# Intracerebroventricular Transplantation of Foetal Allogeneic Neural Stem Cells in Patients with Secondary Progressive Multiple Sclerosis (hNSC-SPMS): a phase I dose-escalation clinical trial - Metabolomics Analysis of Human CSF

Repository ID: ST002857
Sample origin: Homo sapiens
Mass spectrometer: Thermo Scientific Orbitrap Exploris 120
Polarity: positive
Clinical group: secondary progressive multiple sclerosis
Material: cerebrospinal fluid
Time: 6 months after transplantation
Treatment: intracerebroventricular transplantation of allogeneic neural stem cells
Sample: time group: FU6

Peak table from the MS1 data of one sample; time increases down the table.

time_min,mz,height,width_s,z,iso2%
2.78,130.1591,1.8e5,8,-,-
2.78,871.1812,1.6e5,4,-,-
2.78,471.3295,1.3e5,1,-,-
2.78,719.2284,6.7e4,2,-,-
2.78,840.1818,5.3e4,5,-,-
2.79,570.4579,2.8e5,1,1,-
2.79,228.2322,7.9e4,1,-,-
2.79,629.0987,6.6e4,1,-,-
2.79,540.1243,5.2e5,1,1,26
2.79,523.0976,4.3e5,1,1,24
2.79,469.3136,1.9e5,1,-,-
2.79,813.6213,1.5e5,14,1,-
2.79,785.6536,9.8e4,5,-,-
2.79,565.0824,5.6e4,1,-,-
2.79,87.0918,1.3e5,2,-,-
2.79,742.5751,9.1e4,12,1,-
2.79,942.5432,6.4e4,2,1,-
2.80,850.5551,6.5e5,1,1,15
2.80,362.9264,6.5e5,1,-,-
2.80,575.4133,5.6e5,2,1,8
2.80,294.9390,4.9e5,1,-,-
2.80,872.5394,4.5e5,1,1,-
2.80,725.5575,4.4e5,2,1,-
2.80,874.5552,4.3e5,2,1,-
2.80,876.5709,4.3e5,2,1,18
2.80,430.9139,4.3e5,1,1,-
2.80,766.5741,3.5e5,2,-,-
2.80,467.1241,3.1e5,2,1,-
2.80,788.5573,2.8e5,2,1,-
2.80,619.4397,2.8e5,3,1,-
2.80,916.5269,2.8e5,1,1,-
2.80,856.5830,2.4e5,2,1,-
2.80,73.0465,1.8e5,1,-,-
2.80,216.9227,1.6e5,2,-,-
2.80,338.3419,1.5e5,4,-,-
2.80,818.6052,1.5e5,2,1,-
2.80,833.6517,1.3e5,2,1,-
2.80,382.0446,1.2e5,2,-,-
2.80,753.5890,1.1e5,2,1,-
2.80,764.5571,1.1e5,4,1,-
2.80,814.5727,1.0e5,3,-,-
2.80,793.5931,1.0e5,2,-,-
2.80,769.5937,1.0e5,7,-,-
2.80,431.0683,8.9e4,2,-,-
2.80,944.5583,8.9e4,1,-,-
2.80,141.9586,7.0e4,3,-,-
2.80,566.8889,6.0e4,4,-,-
2.80,218.9197,5.7e4,2,-,-
2.80,147.0642,5.4e4,1,-,-
2.80,779.6037,5.4e4,4,-,-
2.80,486.1467,7.8e5,2,1,21
2.80,114.0735,7.3e5,2,-,-
2.80,135.0030,6.2e5,1,-,-
2.80,401.0755,5.5e5,1,1,-
2.80,754.5363,5.5e5,2,1,21
2.80,830.5679,5.4e5,3,1,-
2.80,415.0369,4.9e5,1,1,20
2.80,429.0887,4.5e5,2,1,25
2.80,391.0912,3.9e5,2,1,17
2.80,473.1152,3.5e5,1,1,19
2.80,447.0998,2.9e5,1,1,-
2.80,900.5707,2.9e5,2,1,24
2.80,816.5886,2.9e5,2,-,-
2.80,171.9430,2.7e5,1,-,-
2.80,270.9777,2.4e5,1,-,-
2.80,790.5731,2.2e5,2,1,-
2.80,751.5730,1.6e5,2,1,-
2.80,173.9412,1.3e5,1,-,-
2.80,918.5424,1.3e5,2,1,-
2.80,359.0285,1.3e5,2,-,-
2.80,553.1007,1.2e5,2,1,-
2.80,898.5553,9.4e4,1,-,-
2.80,357.1471,8.4e4,1,-,-
2.80,835.6674,7.5e4,2,-,-
2.80,535.1705,7.3e4,1,-,-
2.80,940.5268,6.8e4,1,-,-
2.80,300.0551,6.7e4,1,-,-
2.80,822.5242,6.5e4,2,-,-
2.80,807.6359,5.8e4,4,-,-
2.80,242.9254,5.7e4,1,-,-
2.80,414.1070,5.7e4,1,-,-
2.81,124.0870,6.5e5,2,-,-
2.81,113.0711,5.9e5,2,-,-
2.81,730.5948,5.0e4,14,-,-
2.82,482.4054,5.0e5,3,1,-
2.82,860.2036,5.7e5,2,1,-
2.82,526.4317,3.1e5,2,1,-
2.82,505.0870,1.5e5,2,1,26
2.83,716.2298,3.8e5,3,-,-
2.83,721.1851,3.6e5,3,1,37
2.83,140.0683,3.3e5,3,-,-
2.83,717.2303,3.1e5,2,1,-
2.83,795.0694,2.8e5,3,-,-
2.83,808.0763,2.3e5,3,-,-
2.83,704.2119,1.5e5,2,-,-
2.83,872.1818,1.2e5,2,1,50
2.83,731.6071,8.6e4,7,-,-
2.83,713.1071,8.3e4,1,-,-
2.83,711.1280,6.7e4,2,1,-
2.83,876.2672,6.0e4,2,-,-
2.83,776.2327,5.8e4,2,-,-
2.83,239.2369,1.5e5,2,-,-
2.83,871.1809,1.2e5,2,-,-
2.83,353.2663,1.2e5,2,-,-
2.83,234.1319,1.1e5,1,-,-
2.83,727.1230,8.4e4,2,-,-
2.83,905.0794,7.8e4,2,1,67
2.83,768.5518,7.3e4,5,-,-
2.83,437.1937,7.1e4,1,-,-
2.84,773.0740,7.2e5,1,1,49
2.84,425.2875,4.5e5,1,1,-
2.84,785.1465,2.5e5,2,1,50
2.84,635.1299,1.6e5,2,1,-
2.84,793.0534,1.4e5,3,-,-
2.84,427.2454,6.5e4,1,-,-
2.84,702.2141,3.2e5,3,-,-
2.84,807.0691,2.5e5,3,-,-
2.84,598.1485,1.0e5,2,-,-
2.84,420.3322,8.6e4,1,-,-
2.84,780.1913,8.6e4,2,-,-
2.84,103.9556,7.9e5,2,-,-
2.84,793.5590,3.2e5,3,2,-
2.84,783.0690,2.5e5,2,1,23
2.84,350.3265,2.4e5,1,-,-
2.84,781.0534,2.1e5,2,-,-
2.84,768.1186,1.3e5,1,1,54
2.84,797.0844,1.2e5,1,-,-
2.84,781.1894,9.9e4,2,1,55
2.84,771.5729,9.9e4,1,-,-
2.84,821.0843,8.8e4,2,2,-
2.84,862.5536,5.5e4,2,-,-
2.84,795.2037,5.3e4,2,-,-
2.85,438.3791,6.9e5,3,1,-
2.85,394.3528,5.4e5,3,-,-
2.85,377.3263,1.5e5,2,-,-
2.85,809.0844,1.2e5,3,-,-
2.86,308.0256,5.4e5,2,-,-
2.86,249.0584,2.1e5,2,-,-
2.86,551.6323,3.3e5,19,-,-
2.86,356.2851,3.1e5,3,-,-
2.86,389.1122,2.5e5,1,-,-
2.86,568.1916,2.3e5,3,-,-
2.87,315.0929,8.8e5,2,-,-
2.87,322.0777,7.5e5,2,-,-
2.87,298.0817,7.5e5,2,-,-
2.87,168.0549,6.0e5,1,-,-
2.87,299.0792,5.2e5,2,-,-
2.87,543.1017,3.5e5,2,-,-
2.87,281.0462,3.1e5,2,-,-
2.87,768.5902,3.1e5,4,-,-
2.87,792.5893,2.6e5,3,-,-
2.87,225.0428,2.6e5,2,-,-
2.87,150.0444,2.5e5,2,-,-
2.87,207.0323,2.5e5,1,-,-
2.87,147.0662,2.4e5,2,-,-
2.87,301.0585,2.4e5,2,-,-
2.87,147.0643,2.3e5,2,-,-
2.87,241.0741,2.3e5,2,-,-
2.87,266.9994,1.7e5,2,-,-
2.87,877.5740,1.7e5,3,-,-
2.87,270.9779,1.4e5,1,-,-
2.87,323.0768,1.2e5,2,-,-
2.87,73.0464,7.1e5,2,-,-
2.87,856.5828,3.4e5,3,-,-
2.87,579.1706,3.0e5,2,-,-
2.87,300.0612,2.7e5,1,-,-
2.87,192.0682,2.4e5,1,-,-
2.87,264.0901,2.2e5,3,-,-
2.87,770.6050,2.1e5,2,-,-
2.87,150.1277,1.3e5,3,-,-
2.88,794.6054,2.4e5,4,-,-
2.88,820.0756,1.7e5,3,-,-
2.88,874.5550,3.7e5,3,-,-
2.88,282.0511,2.8e5,3,-,-
2.88,807.0684,3.2e5,1,-,-
2.88,523.0970,3.0e5,1,-,-
2.88,831.5709,2.8e5,3,-,-
2.88,118.0864,2.5e5,18,-,-
2.88,145.9791,2.2e5,1,-,-
2.88,174.1277,1.3e5,1,-,-
2.89,550.6289,7.1e5,33,-,-
2.89,540.1250,5.9e5,2,1,35
2.89,795.0685,5.3e5,2,2,-
2.89,709.1485,4.7e5,1,-,-
2.89,480.1572,4.6e5,2,-,-
2.89,782.0612,4.1e5,5,-,-
2.89,808.0749,4.1e5,1,1,-
2.89,820.5815,3.2e5,1,-,-
2.89,465.1276,3.1e5,1,-,-
2.89,708.1698,2.9e5,1,1,-
2.89,703.2144,2.1e5,1,-,-
2.89,444.4049,1.7e5,6,-,-
2.89,711.1478,1.5e5,1,-,-
2.89,487.1091,4.5e5,10,-,-
2.89,426.2181,3.8e5,1,-,-
2.89,852.2509,3.3e5,2,1,-
2.89,411.0939,2.3e5,9,-,-
2.89,628.1958,1.6e5,1,-,-
2.90,845.1133,5.8e5,1,1,53
2.90,140.0683,2.8e5,3,-,-
2.90,918.1532,1.7e5,1,-,-
2.90,913.1972,1.4e5,1,1,-
2.90,781.1882,1.4e5,1,-,-
2.90,729.1207,1.1e5,1,-,-
2.90,67.0416,6.7e4,1,-,-
2.91,171.9430,5.6e4,4,-,-
2.91,683.5437,1.7e5,1,1,-
2.91,421.2539,1.6e5,2,1,-
2.91,234.1319,1.6e5,2,-,-
2.91,348.3109,5.2e4,2,-,-
2.92,239.2370,1.8e5,2,-,-
2.92,358.2439,1.5e5,2,2,-
2.92,896.5471,5.5e4,5,-,-
2.92,124.0871,6.9e5,1,-,-
2.92,113.0711,6.4e5,1,-,-
2.93,727.1228,2.3e5,1,1,41
2.93,857.1852,6.7e4,2,-,-
2.93,651.1252,6.5e4,2,-,-
2.93,103.9555,6.4e5,1,-,-
2.93,669.1565,4.3e5,1,1,39
2.93,785.1468,2.8e5,1,1,53
2.93,635.1300,1.9e5,2,1,32
2.93,447.0997,1.6e5,2,1,29
2.93,781.1901,1.1e5,1,1,-
2.93,725.1232,9.3e4,1,1,-
2.93,322.0777,8.4e4,2,-,-
2.93,479.8360,6.6e4,1,-,-
2.93,373.0809,5.7e4,1,-,-
2.93,598.1484,5.3e4,1,-,-
2.93,486.1126,6.0e5,18,-,-
2.93,355.0699,5.5e5,2,1,20
2.93,707.1696,4.2e5,7,1,-
2.93,355.2820,2.2e5,2,1,-
2.93,299.0617,2.1e5,1,-,-
2.93,582.2077,1.8e5,5,1,24
2.93,248.0589,1.4e5,2,-,-
2.93,780.1914,1.2e5,1,-,-
2.93,732.2249,1.1e5,1,-,-
2.93,635.1484,8.8e4,8,-,-
2.93,308.0257,5.3e4,2,-,-
2.94,702.2141,3.5e5,6,-,-
2.94,800.1627,1.9e5,3,-,-
2.94,457.8230,1.4e5,1,2,-
2.94,481.1569,1.2e5,11,-,-
2.94,170.0964,9.1e4,22,-,-
2.94,575.1058,8.2e4,4,1,-
2.94,810.0927,5.9e4,2,-,-
2.94,819.6081,5.3e4,3,-,-
2.94,105.9536,4.5e5,4,-,-
2.94,145.9792,2.7e5,5,-,-
2.94,630.1750,5.4e4,3,1,-
2.95,130.1591,1.5e5,22,-,-
2.95,770.5685,1.4e5,6,2,-
2.95,488.1091,1.1e5,11,-,-
2.95,460.3009,8.2e4,1,-,-
2.95,770.0622,8.1e4,7,-,-
2.95,376.3187,5.3e5,2,1,-
2.95,799.1624,2.4e5,4,-,-
2.96,113.0711,6.7e5,1,-,-
2.96,124.0871,4.7e5,2,-,-
2.96,83.0605,3.8e5,1,-,-
2.96,354.3367,3.6e5,3,1,-
2.96,794.2068,2.1e5,3,1,50
2.96,783.0692,1.6e5,8,-,-
2.96,801.1609,1.4e5,4,1,-
2.96,840.1578,1.3e5,2,1,65
2.96,438.2876,1.0e5,1,2,-
2.96,101.0711,7.9e4,2,-,-
2.96,435.8099,7.6e4,1,-,-
2.96,703.2146,2.2e5,7,-,-
2.96,374.3030,1.3e5,2,-,-
2.96,338.3418,1.3e5,2,1,-
2.96,845.1130,7.7e4,2,-,-
2.96,75.0998,6.0e4,12,-,-
2.96,705.2126,5.6e4,2,-,-
2.97,614.1431,2.2e5,2,1,39
2.97,87.0917,7.2e4,2,-,-
2.97,619.0985,3.0e5,2,1,29
2.97,687.1666,1.9e5,2,1,36
2.97,584.4738,1.0e5,2,-,-
2.97,685.1875,9.9e4,4,1,46
2.97,597.1169,8.5e4,1,1,-
2.97,775.1566,7.5e4,4,1,52
2.97,229.1410,5.1e4,6,-,-
2.97,112.0181,5.1e4,6,-,-
2.98,429.0888,3.5e5,2,1,24
2.98,540.4475,1.3e5,4,1,-
2.98,545.4027,1.1e5,4,1,-
2.98,357.0493,6.6e4,1,-,-
2.99,447.0995,2.3e5,2,1,20
2.99,725.1226,7.8e4,2,1,-
2.99,100.0759,6.8e4,20,-,-
2.99,731.1313,6.6e4,2,1,-
2.99,733.2255,5.9e4,2,-,-
2.99,771.6099,5.6e4,6,-,-
2.99,80.0495,5.8e5,22,-,-
2.99,797.1833,1.2e5,2,1,46
2.99,792.2280,1.1e5,2,1,47
2.99,765.5340,7.7e4,1,1,-
2.99,785.0845,7.4e4,4,-,-
3.00,501.3765,2.8e5,4,1,-
3.00,297.2901,7.6e4,1,-,-
3.00,217.1046,7.1e4,19,-,-
3.00,496.4210,1.9e5,4,1,-
3.00,135.0029,1.4e5,6,-,-
3.00,147.9774,1.3e5,18,-,-
3.00,88.0758,5.3e4,10,-,-
3.01,721.5078,8.2e4,1,1,-
3.01,716.5522,7.8e4,1,-,-
3.01,630.1927,5.4e4,6,-,-
3.01,452.3948,1.6e5,4,-,-
3.01,329.1596,1.0e5,23,-,-
3.01,357.3011,5.1e4,6,-,-
3.02,457.3502,6.1e5,4,1,-
3.02,105.9537,3.6e5,8,-,-
3.02,619.0986,2.1e5,2,1,27
3.02,498.9014,9.6e4,9,-,-
3.02,413.3239,6.0e5,2,1,-
3.02,408.3684,2.6e5,2,1,-
3.02,672.5262,1.1e5,2,-,-
3.02,677.4817,1.1e5,1,-,-
3.02,343.7874,5.0e4,18,-,-
3.02,845.1130,1.2e5,4,1,55
3.02,391.3420,6.2e4,1,-,-
3.03,265.2526,2.1e5,1,1,-
3.03,842.1563,9.2e4,4,-,-
3.03,455.3346,8.4e4,1,-,-
3.03,247.2421,6.2e4,1,-,-
3.03,369.2976,4.4e5,2,1,-
3.03,744.5912,1.2e5,11,1,-
3.03,742.5755,9.4e4,11,-,-
3.04,633.4552,1.8e5,2,1,-
3.04,628.4997,1.5e5,2,1,-
3.04,796.6217,6.3e4,6,-,-
3.04,114.0735,6.0e5,2,-,-
3.04,523.0975,5.8e5,1,1,21
3.04,657.1121,3.3e5,2,1,38
3.04,725.0993,1.8e5,2,1,24
3.04,613.1479,1.5e5,1,-,-
3.04,579.1060,1.4e5,4,-,-
3.04,618.1533,1.2e5,1,1,-
3.04,563.0747,1.2e5,1,1,-
3.04,769.5940,9.5e4,6,-,-
3.04,546.1138,9.3e4,1,-,-
3.04,475.0036,9.3e4,1,-,-
3.04,580.1062,9.1e4,1,-,-
3.04,639.1010,8.5e4,2,-,-
3.05,711.1282,2.3e5,1,1,27
3.05,840.1578,1.4e5,4,-,-
3.05,841.1583,1.3e5,3,-,-
3.05,113.0711,5.2e5,1,-,-
3.05,124.0870,5.1e5,1,-,-
3.05,83.0605,3.8e5,2,-,-
3.05,745.1545,2.7e5,3,1,44
3.05,589.4291,1.7e5,2,1,-
3.05,706.1728,1.7e5,2,-,-
3.05,584.4735,1.7e5,1,1,-
3.05,764.1596,1.6e5,2,1,49
3.05,789.6202,8.3e4,11,-,-
3.05,762.1808,8.2e4,3,-,-
3.05,573.1473,6.8e4,2,1,-
3.05,568.1920,6.4e4,2,-,-
3.06,794.2071,3.8e5,3,1,47
3.06,727.1438,9.1e4,3,-,-
3.06,728.1441,7.6e4,2,1,-
3.06,772.5855,7.4e4,11,-,-
3.06,743.1753,6.4e4,2,1,-
3.06,799.1625,4.9e5,3,1,52
3.06,783.1673,2.5e5,2,1,38
3.06,778.2120,1.0e5,3,1,55
3.06,793.5594,2.2e5,11,-,-
3.06,797.0846,1.2e5,11,2,-
3.06,763.1812,7.2e4,4,1,-
3.06,822.0921,5.2e4,3,-,-
3.07,545.4027,2.1e5,2,1,-
3.07,540.4473,1.5e5,2,1,-
3.07,819.0691,6.5e4,5,-,-
3.07,364.3423,8.7e4,4,-,-
3.08,619.0985,3.4e5,2,1,34
3.08,614.1431,2.8e5,2,-,-
3.08,343.2858,1.0e5,7,-,-
3.08,690.1413,7.7e4,2,1,-
3.08,574.8967,6.3e4,2,2,-
3.09,501.3765,3.2e5,1,1,-
3.09,615.1433,1.9e5,1,1,-
3.09,496.4210,1.8e5,1,1,-
3.09,783.0692,1.6e5,12,1,-
3.09,770.5681,1.4e5,11,-,-
3.09,552.8835,1.0e5,2,2,-
3.09,695.0964,9.4e4,2,1,-
3.09,810.0928,6.0e4,3,-,-
3.09,705.4763,6.5e4,1,-,-
3.09,555.3614,6.4e4,1,-,-
3.09,550.4058,6.0e4,1,-,-
3.09,141.1023,5.4e4,22,-,-
3.09,700.5210,5.2e4,1,-,-
3.10,387.1326,2.2e5,2,1,-
3.10,369.1220,7.6e4,1,-,-
3.10,457.3502,4.3e5,2,1,-
3.10,308.2949,2.2e5,1,1,-
